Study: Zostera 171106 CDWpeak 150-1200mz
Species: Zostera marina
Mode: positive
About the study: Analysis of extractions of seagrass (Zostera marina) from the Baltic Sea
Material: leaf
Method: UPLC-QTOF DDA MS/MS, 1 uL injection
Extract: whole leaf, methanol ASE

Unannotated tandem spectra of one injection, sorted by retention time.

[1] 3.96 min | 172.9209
158.002,999
159.104,150
158.954,91
158.962,79
159.010,69
154.963,56
160.105,52

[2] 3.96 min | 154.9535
153.005,999

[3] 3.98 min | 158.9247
157.090,999

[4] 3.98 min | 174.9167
158.002,999
158.962,52
159.109,50
159.101,46
156.965,42

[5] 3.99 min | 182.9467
153.089,999
166.959,836
154.988,774
178.993,774
160.967,754

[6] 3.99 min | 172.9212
158.002,999
158.965,127

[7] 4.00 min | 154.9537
152.157,999

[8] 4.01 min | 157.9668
155.898,999

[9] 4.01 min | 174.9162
158.002,999
158.960,101
159.098,74
155.971,54
154.044,53
159.007,49

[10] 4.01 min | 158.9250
157.085,999

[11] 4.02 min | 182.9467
167.013,999
152.979,512
180.100,512
155.078,386

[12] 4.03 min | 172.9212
158.002,999
158.009,258
158.960,75

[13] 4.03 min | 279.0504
239.089,999
240.096,99
200.002,93
201.048,80
195.915,78
238.982,67
240.978,59
197.048,56
241.880,45
199.990,41

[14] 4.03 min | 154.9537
154.989,999
155.074,143
154.000,71
155.085,68
155.062,53
155.120,47
154.161,23
153.991,21
154.126,21
155.097,21
154.071,20
154.084,20

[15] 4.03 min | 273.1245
191.968,999
189.969,739
189.976,495
194.951,403
190.944,356
236.032,326
234.930,277
158.097,201
193.922,195
225.932,185
193.914,178
258.880,168
254.217,151
193.902,144
188.911,141
202.922,141
172.929,138
190.976,138
258.172,133
233.989,117
204.974,111
233.182,111

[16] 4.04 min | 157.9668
150.988,999
155.007,807

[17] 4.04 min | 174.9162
158.003,999
159.104,61
158.954,56

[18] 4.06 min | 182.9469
151.085,999
171.170,945
167.013,864
153.089,756
155.889,729

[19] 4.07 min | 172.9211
158.001,999
171.009,225
155.071,53

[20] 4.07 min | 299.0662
213.070,999
168.022,520
195.054,462
258.886,452
245.974,446
207.911,408
213.082,405
217.864,365
217.855,349
219.951,300
214.069,296
218.860,237
220.092,236
218.874,225
196.060,216
195.063,212
192.142,204
257.021,200
192.956,188
228.921,180
201.891,172
215.920,172

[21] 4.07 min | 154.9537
153.075,999

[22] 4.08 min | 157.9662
158.095,999
158.004,622
157.082,74
157.093,65
157.100,46
157.048,26
156.988,18
157.062,17
158.189,17
157.165,14
158.146,10
158.121,10
158.182,10
156.963,9
158.039,9
158.153,8

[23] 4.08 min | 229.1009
189.972,999
186.960,705
186.952,296
189.941,220
187.978,199
189.931,178
191.967,177
210.156,165
188.048,150
191.035,149
188.022,131
190.967,122
190.943,106
158.960,100
188.920,94
187.944,90
167.012,82
188.053,70
170.997,65
174.096,59

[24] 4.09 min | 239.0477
200.001,999
156.011,388
201.002,138
197.952,62
199.003,60
197.942,56
155.971,46
156.973,43

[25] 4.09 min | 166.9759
155.975,999
151.022,235
150.043,121
151.044,90
153.057,72
156.839,52
152.033,43
151.984,41

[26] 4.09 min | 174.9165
158.003,999
154.094,93
151.028,70
157.975,64
155.049,62
156.976,41

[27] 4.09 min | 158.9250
152.907,999
155.975,782

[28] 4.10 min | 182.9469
165.042,999
165.056,767
165.982,646
167.014,524
159.976,439
169.013,426

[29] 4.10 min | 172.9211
158.002,999
160.149,95
154.059,59
151.868,48
155.023,48
158.960,48

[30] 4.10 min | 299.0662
257.985,999
245.972,459
216.956,436
216.964,341
258.990,139
217.861,137
218.868,135
236.930,130
260.003,107
217.956,104
202.033,95
259.012,95
215.865,90
243.032,83
246.964,81
258.896,81
195.058,76
260.985,76
258.014,73
204.950,68
258.869,68
213.084,64

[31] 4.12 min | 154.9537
154.990,999
154.983,322
155.131,293
153.998,197
154.167,171
154.070,135
155.066,122
154.038,79
155.044,72
154.158,69
155.120,66
154.044,62
154.084,59

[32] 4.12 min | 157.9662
155.960,999

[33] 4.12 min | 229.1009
189.971,999
189.939,628
186.954,386
189.930,356
191.968,265
178.044,204
190.974,159
190.986,156
155.972,141
183.121,125
159.042,120
188.034,120
186.963,118
157.971,117
150.933,115
191.033,113
188.998,110
188.081,105
192.002,101
170.157,93
188.023,88
189.033,86

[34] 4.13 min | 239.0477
197.117,999
199.999,684
156.009,390
198.120,132
155.974,100
179.106,91
198.004,74
159.970,68
199.927,55
159.021,48

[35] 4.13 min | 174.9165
158.004,999
158.043,803
161.093,298
154.986,89
159.026,50
162.103,45

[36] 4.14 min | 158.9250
158.095,999
158.000,314
158.008,239
159.097,142
159.108,82
159.120,35
159.014,25
157.969,19
158.966,15
159.048,15
159.073,13
158.985,12
158.118,11
158.149,11
158.187,11
158.956,11

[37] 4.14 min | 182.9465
162.106,999
151.142,915
178.987,895
165.057,749
175.956,749
155.085,728

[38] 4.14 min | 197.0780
158.002,999
179.107,883
158.960,772
155.972,264
154.988,155
161.097,129
154.968,95
156.967,90
180.107,78
154.962,67
179.995,59
159.005,51
180.119,50

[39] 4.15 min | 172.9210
158.003,999
158.963,237
155.975,78

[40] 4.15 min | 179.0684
161.095,999
158.038,614
158.054,595
154.993,360
161.103,238
162.100,197
149.976,163
154.981,134
150.058,120
152.977,120

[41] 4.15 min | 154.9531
154.991,999
155.113,211
155.155,128
155.084,93
154.063,46
155.070,46
155.128,44
155.044,41
154.011,39
154.965,39
153.996,37
154.049,37
154.126,37
155.137,35

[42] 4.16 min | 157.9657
156.085,999

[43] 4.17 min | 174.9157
158.002,999
159.007,134
161.091,93
159.963,67
158.087,56
152.067,41

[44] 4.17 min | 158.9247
158.095,999
158.003,537
159.094,99
159.100,88
158.952,21
159.008,21
158.151,18
158.162,16
157.972,14
159.163,14
158.074,12
159.057,12
158.967,10

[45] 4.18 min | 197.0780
158.002,999
158.960,680
155.973,369
154.989,235
154.966,143
159.963,47
156.977,42
156.968,41

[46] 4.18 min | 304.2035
258.889,999
217.861,791
224.883,624
262.048,597
193.164,542
286.236,515
249.094,501
217.058,444
217.849,432
263.862,414
263.079,373
299.273,373
265.066,320
227.024,303
263.101,303
186.965,291
266.052,286
286.244,285
182.116,262
265.888,256
258.877,256
174.877,245

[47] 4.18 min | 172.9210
158.003,999
158.958,97
155.078,46
155.978,46
165.070,46
170.824,43
171.033,41

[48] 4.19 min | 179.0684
155.910,999
161.027,925
162.109,925
155.164,888

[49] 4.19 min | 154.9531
150.906,999

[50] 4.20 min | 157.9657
158.097,999
158.003,564
158.152,36
158.058,34
157.099,28
157.085,25
157.108,21
157.141,18
158.124,14
156.999,8
157.121,8
158.066,8
157.078,8

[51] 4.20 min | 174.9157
158.002,999
158.961,96
160.015,57
159.078,56

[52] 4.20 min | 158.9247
158.095,999
158.001,493
159.110,75
159.099,73
159.120,46
158.959,46
159.012,45
159.093,42
158.063,34
159.003,33
158.149,15
159.083,11
159.161,11
158.054,11

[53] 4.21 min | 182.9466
165.982,999
156.136,972
165.071,972
165.940,891
152.016,837

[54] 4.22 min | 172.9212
158.003,999
155.088,74
158.961,50

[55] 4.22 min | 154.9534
154.994,999
154.984,590
153.997,330
154.157,195
155.081,170
155.071,160
154.117,116
155.088,92
155.155,90
154.966,75
154.148,54
154.076,47
155.128,45

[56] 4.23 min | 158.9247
150.989,999

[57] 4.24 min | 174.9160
158.002,999
158.998,53
159.012,49
159.113,41

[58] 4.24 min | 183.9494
165.927,999
179.990,955
156.844,844

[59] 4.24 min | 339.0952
301.078,999
301.141,369
281.085,173
302.081,173
301.151,147
259.866,138
187.099,74
260.878,62
299.110,53
282.030,47
235.891,46
193.197,41
209.080,41
325.677,41

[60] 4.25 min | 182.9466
155.081,999
166.117,703
160.058,573
177.813,573
157.802,518
155.090,500
159.118,481
165.068,463
